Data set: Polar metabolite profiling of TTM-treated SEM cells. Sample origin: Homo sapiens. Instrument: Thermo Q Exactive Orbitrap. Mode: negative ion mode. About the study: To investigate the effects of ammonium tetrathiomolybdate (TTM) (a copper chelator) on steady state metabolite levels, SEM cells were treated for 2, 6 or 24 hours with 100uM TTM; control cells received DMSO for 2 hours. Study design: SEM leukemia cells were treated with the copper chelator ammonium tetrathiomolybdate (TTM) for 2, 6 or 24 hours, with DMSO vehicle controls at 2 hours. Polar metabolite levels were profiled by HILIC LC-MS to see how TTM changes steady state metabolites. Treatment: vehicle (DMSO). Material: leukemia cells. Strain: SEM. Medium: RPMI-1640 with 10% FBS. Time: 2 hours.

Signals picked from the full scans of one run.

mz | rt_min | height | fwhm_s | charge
216.978 | 4.50 | 1.2e7 | 80 | -
275.972 | 4.50 | 9.5e6 | 49 | -
212.983 | 4.50 | 9.1e6 | 8 | -
201.991 | 4.50 | 8.7e6 | 56 | -
234.984 | 4.50 | 5.9e6 | 12 | -
94.996 | 4.50 | 4.0e6 | 38 | -
197.480 | 4.52 | 7.9e6 | 38 | -
305.969 | 4.52 | 6.6e6 | 75 | -
306.970 | 4.52 | 5.5e6 | 15 | -
350.975 | 4.54 | 3.2e8 | 84 | -
154.996 | 4.54 | 6.6e6 | 25 | -
212.017 | 4.54 | 3.9e6 | 70 | -
153.988 | 4.54 | 3.6e6 | 37 | -
277.995 | 4.56 | 9.7e6 | 61 | -
274.979 | 4.58 | 1.1e7 | 72 | -
262.988 | 4.58 | 4.4e6 | 63 | -
88.106 | 4.58 | 3.5e6 | 63 | -
138.988 | 4.60 | 6.9e6 | 23 | -
153.992 | 4.62 | 1.1e7 | 38 | -
321.984 | 4.62 | 8.5e6 | 54 | -
138.019 | 4.64 | 3.3e7 | 89 | 1
308.990 | 4.64 | 1.1e7 | 71 | -
154.003 | 4.64 | 4.3e6 | 12 | -
226.008 | 4.64 | 3.9e6 | 74 | -
214.995 | 4.64 | 3.7e6 | 38 | -
162.002 | 4.66 | 8.3e6 | 75 | -
790.940 | 4.67 | 7.9e8 | 55 | 1
308.980 | 4.67 | 6.8e7 | 84 | -
87.885 | 4.67 | 3.1e7 | 55 | -
394.964 | 4.69 | 4.1e9 | 106 | 1
230.989 | 4.69 | 3.6e7 | 82 | -
301.010 | 4.69 | 1.1e7 | 53 | -
304.977 | 4.69 | 1.1e7 | 78 | -
87.996 | 4.69 | 9.6e6 | 54 | -
175.009 | 4.69 | 6.9e6 | 70 | -
185.968 | 4.69 | 6.8e6 | 37 | -
112.986 | 4.69 | 5.7e6 | 62 | -
110.991 | 4.71 | 7.1e7 | 28 | -
276.987 | 4.71 | 4.3e7 | 79 | -
278.983 | 4.71 | 5.4e6 | 23 | -
156.996 | 4.71 | 3.6e6 | 38 | -
306.985 | 4.73 | 7.7e8 | 91 | -
257.999 | 4.73 | 8.9e6 | 60 | -
201.001 | 4.73 | 6.4e6 | 75 | -
395.007 | 4.73 | 5.5e6 | 37 | -
273.976 | 4.75 | 7.6e7 | 83 | -
394.986 | 4.75 | 1.7e7 | 84 | -
232.985 | 4.75 | 4.1e6 | 71 | -
394.991 | 4.77 | 2.7e7 | 105 | -
794.937 | 4.77 | 2.0e7 | 47 | 1
790.998 | 4.77 | 5.6e6 | 10 | -
87.883 | 4.79 | 1.7e7 | 56 | -
172.022 | 4.79 | 1.4e7 | 80 | -
153.996 | 4.81 | 5.0e8 | 91 | -
396.969 | 4.81 | 5.9e7 | 29 | -
394.943 | 4.81 | 3.1e7 | 102 | -
394.999 | 4.81 | 1.1e7 | 93 | -
257.959 | 4.81 | 6.9e6 | 30 | -
98.743 | 4.81 | 6.9e6 | 100 | -
394.922 | 4.81 | 6.5e6 | 89 | -
277.975 | 4.83 | 9.1e6 | 72 | -
398.956 | 4.83 | 7.8e6 | 54 | -
261.973 | 4.83 | 6.1e6 | 10 | -
87.995 | 4.83 | 4.7e6 | 66 | -
201.020 | 4.83 | 4.2e6 | 32 | -
168.045 | 4.83 | 3.7e6 | 16 | -
153.992 | 4.87 | 1.3e7 | 30 | -
184.022 | 4.87 | 3.5e6 | 7 | -
139.989 | 4.89 | 3.2e7 | 15 | -
352.970 | 4.89 | 2.9e7 | 82 | 1
305.051 | 4.94 | 1.3e7 | 14 | -
229.015 | 4.94 | 8.8e6 | 15 | -
272.002 | 4.96 | 2.8e7 | 14 | 1
245.015 | 4.96 | 4.7e6 | 22 | -
362.992 | 4.98 | 6.1e7 | 36 | 1
758.968 | 4.98 | 2.7e7 | 15 | 1
269.038 | 4.98 | 2.7e7 | 17 | 1
275.012 | 5.00 | 5.5e7 | 24 | 1
228.012 | 5.00 | 5.1e7 | 21 | -
198.014 | 5.00 | 6.5e6 | 15 | -
319.003 | 5.02 | 4.7e6 | 15 | -
148.994 | 5.08 | 3.5e6 | 9 | -
147.030 | 5.10 | 7.4e6 | 16 | -
178.992 | 5.15 | 3.6e6 | 62 | -
139.989 | 5.17 | 1.3e7 | 8 | -
89.024 | 5.19 | 7.6e6 | 21 | -
130.087 | 5.19 | 7.1e6 | 30 | -
94.980 | 5.35 | 7.6e6 | 46 | -
89.024 | 5.50 | 5.6e6 | 12 | -
130.087 | 5.56 | 8.2e6 | 12 | 1
137.104 | 5.58 | 4.7e6 | 18 | -
110.991 | 5.61 | 1.0e7 | 7 | -
184.961 | 5.73 | 6.8e6 | 63 | -
458.908 | 5.73 | 4.7e6 | 22 | -
130.087 | 5.75 | 4.9e6 | 9 | -
426.936 | 5.83 | 6.4e7 | 30 | 1
172.025 | 5.83 | 4.4e6 | 39 | -
110.991 | 5.84 | 8.9e6 | 13 | -
110.991 | 6.06 | 9.6e6 | 17 | -
139.989 | 6.15 | 4.3e6 | 28 | -
